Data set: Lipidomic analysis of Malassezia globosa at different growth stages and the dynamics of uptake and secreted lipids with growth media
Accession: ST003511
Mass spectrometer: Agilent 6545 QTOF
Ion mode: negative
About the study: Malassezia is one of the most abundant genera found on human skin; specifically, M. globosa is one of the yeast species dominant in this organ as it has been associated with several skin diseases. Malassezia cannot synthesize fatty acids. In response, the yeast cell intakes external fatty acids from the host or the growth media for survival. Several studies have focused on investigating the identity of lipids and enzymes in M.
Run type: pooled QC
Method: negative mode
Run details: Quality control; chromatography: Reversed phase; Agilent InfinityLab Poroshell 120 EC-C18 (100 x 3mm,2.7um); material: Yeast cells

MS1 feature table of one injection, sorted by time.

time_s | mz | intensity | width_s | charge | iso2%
1363 | 371.067 | 1.7e3 | 6 | - | -
1363 | 313.219 | 1.6e3 | 5 | - | -
1364 | 187.004 | 2.5e3 | 14 | - | -
1364 | 233.009 | 2.5e3 | 13 | - | -
1364 | 264.056 | 1.1e3 | 4 | - | -
1364 | 1844.144 | 1.0e3 | 9 | - | -
1364 | 502.365 | 1.0e3 | 9 | - | -
1364 | 659.401 | 2.4e3 | 6 | - | -
1364 | 431.301 | 1.3e3 | 9 | - | -
1364 | 274.060 | 1.2e3 | 11 | - | -
1364 | 383.318 | 1.1e3 | 6 | - | -
1364 | 566.382 | 2.1e3 | 8 | - | -
1364 | 399.312 | 1.7e3 | 10 | - | -
1364 | 1724.212 | 1.5e3 | 8 | - | -
1364 | 304.051 | 1.2e3 | 11 | - | -
1365 | 444.321 | 1.7e3 | 7 | - | -
1365 | 429.303 | 1.4e3 | 15 | - | -
1365 | 567.380 | 1.3e3 | 6 | - | -
1365 | 305.049 | 1.3e3 | 9 | - | -
1365 | 247.061 | 1.1e3 | 10 | - | -
1365 | 559.318 | 1.0e3 | 9 | - | -
1365 | 134.865 | 1.5e3 | 7 | - | -
1365 | 414.312 | 1.2e3 | 13 | - | -
1366 | 186.007 | 2.1e3 | 8 | - | -
1366 | 769.623 | 1.4e3 | 7 | 1 | -
1366 | 157.014 | 1.3e3 | 10 | - | -
1366 | 995.879 | 1.3e3 | 7 | 1 | -
1367 | 415.322 | 2.1e3 | 4 | - | -
1367 | 461.329 | 1.7e3 | 9 | - | -
1367 | 415.317 | 2.0e3 | 14 | - | -
1367 | 412.313 | 1.1e3 | 3 | - | -
1367 | 460.333 | 1.0e3 | 3 | - | -
1368 | 559.315 | 1.2e3 | 8 | - | -
1368 | 756.627 | 1.3e3 | 8 | - | -
1369 | 112.007 | 1.3e3 | 11 | - | -
1369 | 458.317 | 2.0e3 | 3 | - | -
1369 | 128.999 | 1.5e3 | 8 | - | -
1370 | 156.014 | 1.2e3 | 8 | - | -
1370 | 207.009 | 1.1e3 | 3 | - | -
1370 | 755.533 | 1.1e3 | 22 | 1 | -
1371 | 416.324 | 1.3e3 | 12 | - | -
1371 | 543.317 | 1.5e3 | 10 | - | -
1373 | 255.234 | 1.0e3 | 8 | - | -
1374 | 461.331 | 1.1e3 | 2 | - | -
1375 | 559.329 | 1.1e3 | 6 | - | -
1376 | 490.315 | 1.0e3 | 7 | - | -
1376 | 1794.385 | 1.2e3 | 6 | 1 | 37
1376 | 1675.393 | 2.1e3 | 5 | 1 | -
1376 | 218.928 | 1.2e3 | 2 | - | -
1376 | 257.937 | 1.2e3 | 3 | - | -
1377 | 297.048 | 1.9e3 | 5 | - | -
1377 | 1789.386 | 1.7e3 | 5 | 1 | -
1377 | 371.067 | 1.1e3 | 8 | - | -
1377 | 1793.384 | 1.6e3 | 6 | - | -
1378 | 1680.391 | 1.7e3 | 5 | 1 | 48
1379 | 335.013 | 1.3e3 | 4 | - | -
1379 | 490.319 | 1.2e3 | 5 | - | -
1382 | 157.014 | 1.3e3 | 5 | - | -
1383 | 223.029 | 3.3e3 | 6 | - | -
1383 | 485.317 | 3.2e3 | 22 | - | -
1383 | 240.061 | 1.6e3 | 4 | - | -
1383 | 1130.245 | 1.5e3 | 4 | 2 | -
1383 | 314.080 | 1.1e3 | 5 | - | -
1383 | 224.029 | 1.1e3 | 5 | - | -
1384 | 415.316 | 1.6e3 | 4 | - | -
1384 | 326.188 | 1.2e3 | 10 | - | -
1385 | 530.320 | 1.4e3 | 15 | - | -
1385 | 415.320 | 1.6e3 | 3 | - | -
1386 | 102.005 | 1.2e3 | 6 | - | -
1387 | 340.205 | 1.1e3 | 17 | - | -
1387 | 514.326 | 2.5e3 | 29 | - | -
1388 | 462.314 | 1.1e3 | 12 | - | -
1388 | 531.318 | 2.0e3 | 17 | - | -
1389 | 516.325 | 1.8e3 | 15 | - | -
1390 | 490.315 | 1.1e3 | 13 | - | -
1390 | 825.630 | 1.2e3 | 20 | - | -
1391 | 1899.451 | 1.6e3 | 5 | 1 | -
1391 | 501.307 | 1.1e3 | 17 | - | -
1392 | 174.956 | 1.2e3 | 2 | - | -
1392 | 170.833 | 1.0e3 | 4 | - | -
1393 | 116.928 | 1.3e3 | 3 | - | -
1394 | 532.319 | 1.2e3 | 8 | - | -
1394 | 128.998 | 1.5e3 | 24 | - | -
1395 | 205.014 | 2.0e3 | 16 | - | -
1395 | 205.053 | 1.9e3 | 7 | - | -
1395 | 1679.391 | 1.9e3 | 6 | 1 | -
1395 | 444.321 | 1.3e3 | 6 | - | -
1395 | 105.017 | 3.1e3 | 7 | - | -
1395 | 418.325 | 1.6e3 | 10 | - | -
1395 | 217.052 | 1.4e3 | 4 | - | -
1395 | 607.461 | 1.3e3 | 6 | - | -
1396 | 659.401 | 2.9e3 | 7 | - | -
1396 | 191.001 | 2.6e3 | 6 | - | -
1396 | 275.057 | 2.1e3 | 7 | - | -
1396 | 431.301 | 1.4e3 | 4 | - | -
1396 | 412.313 | 1.4e3 | 5 | - | -
1396 | 414.312 | 1.2e3 | 12 | - | -
1396 | 500.365 | 2.1e3 | 7 | - | -
1396 | 813.601 | 1.4e3 | 7 | - | -
1396 | 1675.390 | 1.4e3 | 6 | 1 | -
